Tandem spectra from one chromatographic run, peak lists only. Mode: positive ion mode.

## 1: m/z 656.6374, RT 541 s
(309.2786, 100);(310.2835, 13);(177.1218, 12);(639.5940, 12);(334.2619, 11);(400.3137, 11);(290.8750, 11);(371.0970, 11);(265.8703, 10);(389.2623, 10);(640.5949, 10);(137.1067, 9);(117.0910, 9);(244.1620, 9)

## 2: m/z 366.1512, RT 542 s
(141.1093, 100);(172.1171, 100);(151.1025, 84);(169.1901, 76);(243.0912, 64)

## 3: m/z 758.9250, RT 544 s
(117.0927, 100);(173.1523, 66);(676.6257, 58);(602.4316, 48);(231.1950, 46);(754.8942, 45);(752.9056, 43);(145.1216, 37);(280.1756, 36);(371.2401, 36);(175.1313, 35);(379.2532, 34);(737.9456, 34);(485.3857, 33)

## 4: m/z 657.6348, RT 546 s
(309.2781, 100);(640.5895, 35);(310.2800, 26);(115.0754, 17);(639.5942, 16);(157.1245, 13);(175.1323, 13);(447.2913, 13);(385.2823, 12);(312.2989, 11);(283.2615, 11);(335.9180, 11);(101.0617, 10);(224.1724, 9)

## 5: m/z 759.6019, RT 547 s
(233.1725, 100);(117.0912, 66);(231.1908, 64);(115.1132, 62);(503.3415, 53);(207.0654, 51);(311.2265, 47);(744.5554, 47);(342.9104, 45);(429.2764, 45);(683.9587, 45);(753.2408, 45);(114.8537, 43);(349.2608, 43)

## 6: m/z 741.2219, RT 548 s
(739.5609, 100);(741.2158, 88);(739.2254, 69);(117.0901, 26);(733.8799, 22);(175.1349, 20);(233.1757, 14);(115.1114, 13);(173.1526, 13);(734.2191, 12);(174.1539, 11);(739.6499, 11);(115.0740, 11);(734.5504, 10)

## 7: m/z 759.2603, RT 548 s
(175.1330, 100);(231.1961, 80);(233.1707, 72);(115.1119, 70);(117.0901, 63);(753.2220, 62);(173.1523, 58);(297.2883, 52);(495.7164, 48);(290.2483, 45);(656.5137, 45);(214.1499, 42);(360.2936, 42);(99.0789, 40)

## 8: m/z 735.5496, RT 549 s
(117.0925, 100);(733.8856, 95);(297.2743, 94);(173.1523, 88);(733.5558, 72);(291.2177, 50);(231.1971, 49);(175.1344, 45);(233.1788, 45);(298.7358, 40);(147.1212, 39);(733.6782, 39);(562.4266, 38);(732.6624, 38)

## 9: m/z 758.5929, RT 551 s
(117.0901, 100);(233.1754, 95);(173.1535, 89);(115.1111, 83);(231.1982, 69);(243.1813, 64);(753.5721, 55);(437.2928, 48);(174.1508, 45);(365.1339, 44);(756.0853, 43);(175.1332, 41);(417.9830, 41);(755.2283, 40)

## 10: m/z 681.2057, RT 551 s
(677.4879, 100);(675.8481, 99);(675.5060, 89);(365.1302, 84);(663.4517, 76);(117.0907, 66);(678.4900, 66);(679.5468, 59);(676.5070, 54);(337.1043, 49);(515.8669, 43);(173.1519, 39);(677.1589, 39);(289.2350, 38)

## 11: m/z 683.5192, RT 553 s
(681.8542, 100);(681.5221, 90);(681.1819, 68);(675.8391, 34);(675.5149, 24);(117.0880, 19);(233.1755, 17);(677.8419, 16);(681.0491, 16);(677.1566, 14);(327.7664, 13);(366.1352, 13);(678.1598, 13);(173.1530, 13)

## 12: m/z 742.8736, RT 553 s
(741.2132, 100);(740.8806, 58);(739.5627, 46);(739.8931, 39);(740.2261, 32);(173.1525, 30);(115.1115, 28);(233.1762, 18);(739.2264, 17);(117.0907, 17);(301.2192, 12);(740.0703, 12);(733.8700, 11);(174.1529, 11)

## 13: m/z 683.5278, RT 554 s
(681.5195, 100);(681.1860, 85);(681.8541, 40);(173.1532, 34);(675.8400, 26);(269.2472, 24);(677.1631, 21);(115.1108, 20);(676.1832, 17);(233.1733, 16);(269.7129, 16);(291.2217, 16);(677.8478, 16);(270.7031, 15)

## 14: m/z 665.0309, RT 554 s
(661.5759, 100);(655.9870, 81);(662.5776, 74);(663.4819, 73);(117.0920, 70);(173.1525, 54);(662.1774, 40);(175.1331, 39);(662.4921, 37);(662.9978, 37);(656.9954, 36);(662.7419, 36);(233.1746, 35);(656.4952, 35)

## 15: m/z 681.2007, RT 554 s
(676.1792, 100);(173.1522, 87);(365.1331, 83);(115.1139, 77);(117.0897, 74);(233.1738, 69);(675.4933, 64);(678.7412, 52);(437.3308, 47);(679.2182, 47);(676.5071, 45);(677.1563, 43);(679.4654, 43);(677.5039, 42)

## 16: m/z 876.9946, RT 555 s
(875.3134, 100);(117.0904, 65);(175.1318, 30);(108.0860, 28);(233.1723, 27);(291.2156, 27);(447.2882, 26);(679.4604, 22);(505.3293, 21);(438.7914, 21);(525.8635, 21);(496.8327, 19);(621.4185, 19);(554.3787, 18)

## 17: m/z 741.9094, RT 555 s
(739.5615, 100);(739.8966, 77);(740.2303, 52);(739.2274, 49);(231.1942, 25);(117.0916, 21);(173.1519, 19);(115.1118, 18);(733.5513, 17);(175.1326, 17);(733.8854, 15);(234.1778, 11);(173.1177, 10);(737.9248, 10)

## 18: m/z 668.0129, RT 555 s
(664.5098, 100);(665.0065, 71);(665.5118, 60);(173.1540, 31);(666.0069, 24);(117.0912, 22);(291.2145, 21);(231.1939, 18);(658.4695, 18);(243.1739, 17);(311.2214, 17);(467.3013, 17);(232.1919, 16);(289.2534, 16)

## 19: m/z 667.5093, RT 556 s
(664.5111, 100);(665.0115, 63);(665.5137, 34);(233.1728, 14);(655.9938, 12);(656.4996, 12);(663.4893, 11);(173.1537, 10);(231.1965, 10);(656.9965, 10);(664.4451, 9);(298.7396, 9);(115.1133, 8);(371.2308, 8)

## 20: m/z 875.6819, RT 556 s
(175.1331, 100);(291.2149, 73);(233.1712, 70);(117.0908, 63);(737.5003, 62);(505.3269, 54);(795.5402, 52);(273.1856, 48);(166.1269, 47);(679.4621, 46);(244.1684, 45);(872.2947, 45);(389.2448, 44);(215.1427, 43)

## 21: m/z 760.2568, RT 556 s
(758.5712, 100);(115.1112, 54);(752.8973, 45);(347.2794, 38);(173.1507, 35);(117.0891, 23);(371.2414, 22);(231.1982, 22);(244.1684, 22);(757.5281, 22);(204.1859, 21);(185.1352, 20);(291.2299, 20);(407.2990, 20)

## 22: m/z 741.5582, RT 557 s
(739.5592, 100);(739.2268, 96);(739.8929, 56);(233.1721, 16);(115.1102, 14);(173.1542, 14);(231.1970, 13);(735.5378, 13);(733.5436, 13);(733.8925, 12);(117.0906, 12);(735.2031, 10);(185.1336, 10);(301.2157, 9)

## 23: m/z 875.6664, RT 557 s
(117.0903, 100);(291.2135, 52);(166.1275, 47);(115.0719, 46);(621.4158, 45);(108.0852, 42);(679.4560, 41);(871.6193, 41);(853.5906, 33);(447.2922, 32);(176.1353, 31);(467.3042, 30);(563.3787, 30);(175.1305, 28)

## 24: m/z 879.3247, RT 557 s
(877.3030, 100);(876.3219, 75);(877.6370, 67);(875.9926, 62);(875.6506, 55);(876.9691, 41);(175.1296, 31);(117.0914, 24);(409.2657, 21);(876.6478, 21);(137.1050, 20);(612.9199, 16);(795.5327, 15);(853.5908, 14)

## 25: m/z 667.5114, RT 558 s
(664.5116, 100);(665.0125, 85);(665.5100, 48);(173.1535, 20);(656.4943, 20);(655.9890, 15);(656.9982, 9);(665.2080, 8);(664.2324, 8);(231.1969, 7);(664.5991, 6);(298.7456, 5);(664.7131, 5);(665.1509, 5)

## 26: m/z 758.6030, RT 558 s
(231.1987, 100);(115.1116, 97);(117.0920, 92);(755.5472, 85);(173.1533, 83);(233.1760, 78);(753.2416, 78);(752.9069, 73);(753.8983, 63);(349.2513, 62);(755.2112, 62);(337.0984, 58);(756.5709, 58);(388.7477, 57)

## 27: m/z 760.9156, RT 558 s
(758.5721, 100);(758.9102, 96);(759.2410, 83);(753.2179, 31);(173.1526, 31);(753.8965, 30);(174.1545, 25);(117.0885, 23);(115.1102, 23);(752.8896, 16);(755.2332, 16);(758.2321, 13);(313.1969, 13);(269.7211, 13)

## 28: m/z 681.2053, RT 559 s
(675.5069, 100);(675.8425, 95);(173.1527, 79);(233.1760, 60);(678.4992, 50);(117.0909, 46);(365.1373, 45);(231.1933, 44);(214.1566, 41);(676.1815, 41);(678.2386, 40);(175.1317, 38);(677.4979, 38);(679.4676, 35)

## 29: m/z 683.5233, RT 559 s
(681.5170, 100);(681.1839, 98);(681.8557, 95);(676.1751, 31);(173.1528, 29);(675.8499, 29);(677.8279, 27);(675.5104, 25);(677.5009, 22);(233.1756, 21);(117.0898, 18);(231.1936, 17);(677.1655, 16);(681.6772, 13)

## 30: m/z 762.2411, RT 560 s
(760.2266, 100);(760.5603, 86);(758.9097, 57);(759.2421, 53);(759.5780, 36);(758.5770, 26);(759.9131, 25);(173.1527, 24);(117.0884, 23);(233.1738, 18);(115.1101, 17);(175.1317, 14);(231.1946, 14);(350.2609, 14)

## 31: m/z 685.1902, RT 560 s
(683.1729, 100);(682.8350, 94);(683.5043, 77);(681.5228, 44);(682.1890, 29);(173.1514, 27);(681.8553, 25);(678.1654, 22);(675.8415, 20);(681.1714, 18);(682.5264, 18);(269.7138, 18);(676.5117, 17);(117.0898, 17)

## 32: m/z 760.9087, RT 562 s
(759.2440, 100);(758.9084, 93);(758.5721, 35);(173.1521, 21);(117.0911, 16);(231.1981, 16);(753.2314, 15);(115.1108, 14);(753.5646, 13);(429.2948, 12);(314.1989, 10);(754.5696, 10);(430.2839, 9);(174.1598, 9)

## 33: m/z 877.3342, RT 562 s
(175.1325, 100);(875.3192, 98);(875.6575, 98);(117.0899, 66);(108.0852, 51);(679.4555, 43);(387.2804, 36);(621.4159, 36);(541.4036, 33);(505.3343, 30);(186.1207, 30);(291.2130, 28);(215.1494, 27);(233.1752, 27)

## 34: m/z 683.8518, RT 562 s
(681.5160, 100);(681.1870, 53);(681.8514, 50);(173.1513, 23);(682.1820, 23);(117.0905, 17);(675.8433, 17);(676.1818, 13);(175.1312, 13);(233.1713, 13);(675.5096, 12);(115.1118, 11);(231.1946, 11);(677.1582, 10)

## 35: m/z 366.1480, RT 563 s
(243.0971, 100);(133.1019, 77);(193.1181, 71);(151.0950, 61);(197.9694, 61)

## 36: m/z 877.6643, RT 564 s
(875.6537, 100);(875.9845, 73);(875.3179, 38);(679.4614, 32);(117.0890, 28);(737.4979, 28);(175.1308, 26);(233.1745, 22);(291.2136, 20);(505.3349, 19);(621.4149, 18);(166.1304, 17);(496.3265, 16);(728.9904, 15)

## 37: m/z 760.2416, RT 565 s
(758.5738, 100);(753.2310, 65);(115.1117, 55);(173.1516, 34);(231.1972, 28);(753.5784, 28);(367.2672, 25);(752.8979, 25);(745.6718, 24);(175.1302, 23);(233.1705, 23);(234.1806, 23);(269.7191, 21);(359.9450, 19)

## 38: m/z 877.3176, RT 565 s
(875.6517, 100);(875.3148, 81);(117.0916, 42);(175.1308, 42);(233.1762, 41);(737.4962, 32);(621.4166, 27);(166.1267, 21);(505.3321, 21);(737.5404, 21);(853.5824, 19);(679.4628, 19);(875.4952, 18);(409.2689, 17)

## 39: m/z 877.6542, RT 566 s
(875.9855, 100);(875.6516, 61);(117.0908, 50);(175.1299, 38);(233.1742, 37);(875.3200, 34);(737.5012, 29);(496.3210, 25);(505.3340, 19);(137.1035, 18);(108.0852, 17);(244.1697, 14);(331.2104, 13);(555.3765, 13)

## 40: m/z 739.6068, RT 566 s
(173.1526, 100);(233.1728, 68);(175.1306, 50);(231.1932, 47);(734.5807, 43);(291.2177, 41);(735.5480, 41);(735.2049, 38);(115.1100, 36);(736.2062, 34);(733.8934, 33);(737.1935, 32);(734.2171, 32);(369.2651, 31)

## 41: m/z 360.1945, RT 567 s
(163.0744, 100);(105.0333, 24);(107.9647, 17);(164.0788, 11);(341.3216, 5);(158.9611, 4);(265.1383, 4);(123.9405, 4);(307.1937, 4);(165.0866, 3)

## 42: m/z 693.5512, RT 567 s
(115.1096, 100);(282.2821, 81);(678.6741, 56);(690.6524, 54);(233.1745, 46);(310.3114, 46);(691.2571, 45);(231.2032, 44);(292.2992, 42);(117.0911, 41);(690.5250, 41);(690.8530, 40);(300.2917, 39);(688.9852, 39)

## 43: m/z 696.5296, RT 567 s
(693.5291, 100);(694.0321, 67);(694.5349, 50);(693.6019, 30);(292.2967, 24);(694.6046, 24);(685.5305, 23);(678.6751, 17);(115.1103, 15);(676.6617, 15);(173.1515, 14);(694.4219, 12);(685.0190, 12);(679.6990, 11)

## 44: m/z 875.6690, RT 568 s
(175.1314, 100);(108.0854, 76);(117.0902, 70);(795.5400, 56);(496.3271, 53);(621.4195, 53);(853.5998, 52);(157.1213, 51);(438.2984, 51);(166.1260, 47);(737.5013, 47);(505.3301, 45);(186.1216, 43);(233.1760, 41)

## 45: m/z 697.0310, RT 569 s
(694.0344, 100);(693.5300, 53);(694.5354, 52);(115.1114, 18);(677.6547, 16);(173.1519, 16);(695.0353, 15);(282.2799, 14);(293.3044, 14);(695.1931, 13);(117.0903, 13);(686.0166, 12);(330.2433, 11);(679.6810, 10)

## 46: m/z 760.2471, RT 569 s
(758.5753, 100);(173.1525, 36);(233.1719, 29);(117.0937, 23);(115.1110, 23);(752.9120, 16);(231.1933, 16);(175.1324, 15);(157.1221, 14);(753.2370, 14);(313.1911, 13);(758.1229, 12);(204.1491, 11);(115.0746, 11)

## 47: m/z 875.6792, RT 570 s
(233.1738, 100);(175.1310, 82);(117.0902, 80);(447.2898, 54);(108.0845, 51);(563.3768, 48);(583.3901, 42);(244.1653, 34);(371.2376, 34);(599.4396, 34);(795.5379, 34);(224.1650, 31);(186.1232, 31);(679.4610, 31)

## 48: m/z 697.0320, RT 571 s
(694.0323, 100);(693.5303, 78);(694.5355, 50);(115.1116, 26);(695.0385, 23);(693.5976, 21);(685.0234, 20);(685.5173, 19);(292.2956, 17);(310.3075, 17);(173.1537, 16);(678.6806, 16);(368.3907, 14);(694.6098, 13)

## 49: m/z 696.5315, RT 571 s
(694.0323, 100);(693.5313, 92);(694.5369, 58);(117.0904, 16);(685.5259, 12);(678.6752, 10);(685.0135, 9);(173.1519, 8);(318.2985, 8);(328.3242, 7);(694.6084, 7);(301.2166, 7);(693.7395, 7);(115.1093, 6)

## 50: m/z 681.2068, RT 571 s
(676.1791, 100);(173.1519, 98);(117.0905, 86);(675.8395, 83);(675.5074, 68);(115.1116, 66);(233.1732, 60);(677.1613, 48);(309.2801, 48);(365.1347, 47);(231.1959, 45);(677.5668, 43);(118.0942, 42);(175.1299, 42)

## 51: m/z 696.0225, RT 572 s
(693.5299, 100);(694.0317, 100);(115.1098, 19);(693.6010, 19);(173.1535, 15);(117.0912, 12);(292.2993, 11);(693.7218, 10);(269.7162, 10);(233.1716, 10);(300.2867, 9);(685.0211, 9);(692.2563, 9);(679.6824, 9)

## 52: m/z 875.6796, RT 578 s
(233.1741, 100);(175.1326, 58);(115.0738, 56);(447.2895, 51);(108.0835, 51);(117.0907, 51);(291.2143, 47);(137.1068, 46);(737.4993, 42);(244.1635, 38);(157.1066, 38);(157.1211, 36);(738.4959, 35);(621.4260, 34)

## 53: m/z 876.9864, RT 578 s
(876.9783, 100);(117.0906, 53);(875.3171, 43);(563.3741, 28);(233.1736, 27);(175.1310, 25);(137.1059, 21);(679.4637, 21);(447.2861, 20);(331.2108, 18);(853.5858, 18);(115.0765, 18);(389.2442, 17);(291.2154, 16)

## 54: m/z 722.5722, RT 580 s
(715.0386, 100);(718.5702, 67);(173.1514, 62);(704.6915, 53);(719.9156, 49);(719.8716, 47);(714.5242, 46);(720.2129, 46);(706.4855, 45);(115.1128, 44);(705.6907, 41);(671.3000, 38);(283.2693, 37);(705.4984, 37)

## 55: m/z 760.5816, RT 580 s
(758.9083, 100);(758.5738, 69);(173.1522, 48);(117.0902, 28);(231.1945, 27);(175.1336, 24);(752.8886, 15);(174.1592, 12);(115.1117, 10);(115.0755, 10);(118.0915, 10);(313.2133, 9);(291.2143, 8);(753.5773, 8)

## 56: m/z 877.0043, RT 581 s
(117.0909, 100);(875.3172, 84);(175.1326, 53);(115.0741, 37);(137.1068, 35);(157.1200, 35);(291.2163, 29);(563.3807, 24);(438.2817, 23);(215.1435, 22);(273.1916, 22);(787.5330, 22);(447.2918, 21);(389.2550, 20)

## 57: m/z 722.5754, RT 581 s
(714.5446, 100);(117.0903, 93);(115.1115, 77);(714.0449, 73);(720.5394, 69);(173.1549, 64);(719.6190, 64);(720.0745, 64);(704.6899, 62);(705.4921, 58);(719.5708, 57);(231.1954, 50);(116.1129, 40);(720.2193, 38)

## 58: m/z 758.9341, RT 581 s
(173.1526, 100);(233.1745, 66);(231.1964, 50);(115.1124, 46);(753.5669, 38);(756.0997, 25);(117.0897, 24);(753.9162, 24);(753.2444, 23);(405.3190, 23);(756.5923, 22);(746.4447, 21);(232.1969, 21);(298.7416, 21)

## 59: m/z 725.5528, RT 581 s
(722.5474, 100);(723.0516, 88);(723.5534, 75);(115.1113, 34);(231.1958, 27);(724.0521, 19);(721.8632, 18);(173.1520, 17);(722.3254, 16);(385.8056, 14);(233.1721, 13);(342.3363, 11);(714.0300, 11);(722.0412, 11)

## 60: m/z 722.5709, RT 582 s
(173.1554, 100);(720.5277, 80);(719.8692, 70);(719.1046, 67);(231.1970, 66);(115.1139, 62);(704.6933, 62);(719.5809, 62);(272.6990, 59);(175.1281, 57);(721.0509, 54);(307.7415, 51);(347.2737, 51);(396.4295, 51)

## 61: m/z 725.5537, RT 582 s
(722.5513, 100);(723.0558, 91);(723.5551, 54);(724.0519, 25);(722.3250, 20);(173.1536, 17);(723.3151, 16);(299.2432, 14);(298.7437, 12);(115.1125, 12);(714.0404, 12);(117.0902, 11);(717.0232, 10);(455.2731, 9)

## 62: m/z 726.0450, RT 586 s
(723.0549, 100);(723.5518, 56);(722.5513, 55);(117.0889, 18);(714.5317, 16);(724.0539, 16);(715.0375, 12);(175.1298, 12);(306.3185, 9);(173.1527, 9);(115.1099, 9);(621.4300, 9);(723.3223, 8);(704.6951, 8)

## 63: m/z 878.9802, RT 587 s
(877.3068, 100);(875.9855, 77);(876.9652, 66);(876.3273, 40);(875.6537, 35);(875.3196, 30);(117.0893, 29);(175.1308, 28);(233.1700, 28);(215.1623, 20);(108.0879, 17);(115.0774, 16);(795.5356, 15);(876.6558, 15)

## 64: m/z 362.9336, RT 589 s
(158.9635, 100);(163.0756, 86);(105.0335, 55);(164.0776, 55);(226.9503, 48);(106.0361, 43);(158.8712, 31);(243.1002, 31);(227.0599, 26);(277.9271, 25)

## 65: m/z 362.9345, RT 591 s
(164.0785, 100);(163.0732, 84);(158.9614, 69);(226.9466, 49);(294.2416, 43);(360.3942, 43);(106.0373, 41);(107.9720, 37);(105.0344, 35)

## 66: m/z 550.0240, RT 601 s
(526.9880, 100);(538.4991, 66);(527.4889, 23);(540.4932, 15);(528.5013, 15);(538.0020, 14);(529.4938, 14);(539.0002, 14);(526.4909, 13);(508.9886, 12);(540.0103, 11);(525.9900, 10);(487.7274, 9);(505.7144, 9)

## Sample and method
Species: Homo sapiens
Instrument: maXis
This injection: material: skin swab
Dataset: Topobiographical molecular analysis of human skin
